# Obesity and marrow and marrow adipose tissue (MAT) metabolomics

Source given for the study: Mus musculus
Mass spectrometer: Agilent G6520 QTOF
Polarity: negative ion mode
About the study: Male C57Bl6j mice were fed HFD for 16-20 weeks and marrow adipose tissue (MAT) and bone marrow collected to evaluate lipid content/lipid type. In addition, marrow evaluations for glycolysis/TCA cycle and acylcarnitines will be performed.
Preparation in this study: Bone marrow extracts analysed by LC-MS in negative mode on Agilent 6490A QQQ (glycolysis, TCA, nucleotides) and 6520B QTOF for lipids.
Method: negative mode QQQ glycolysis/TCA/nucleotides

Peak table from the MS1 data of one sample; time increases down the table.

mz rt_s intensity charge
549.239 133 1.9e3 -
709.325 133 1.8e3 -
565.253 133 1.7e3 -
727.336 133 1.6e3 -
669.309 133 1.5e3 -
551.245 133 1.5e3 -
765.362 133 1.5e3 -
679.309 133 1.5e3 -
581.271 133 1.4e3 -
695.323 133 1.4e3 -
955.978 133 1.4e3 -
685.317 133 1.4e3 -
753.358 133 1.3e3 -
795.363 133 1.2e3 -
697.324 133 1.1e3 -
751.348 133 1.1e3 -
815.376 133 9.5e2 -
805.384 133 9.4e2 -
755.351 133 8.6e2 -
793.371 133 8.2e2 -
606.262 133 8.1e2 -
607.260 134 2.4e3 -
393.101 134 2.3e3 -
683.302 134 2.0e3 -
605.267 134 1.8e3 -
419.174 134 1.8e3 -
493.207 134 1.8e3 -
611.275 134 1.5e3 -
797.364 134 1.5e3 -
737.334 134 1.5e3 -
711.327 134 1.4e3 -
739.331 134 1.4e3 -
813.373 134 1.2e3 -
769.365 134 1.2e3 -
767.356 134 1.2e3 -
799.376 134 1.1e3 -
823.403 134 1.1e3 -
610.260 134 1.0e3 -
785.369 134 1.0e3 -
783.366 134 9.7e2 -
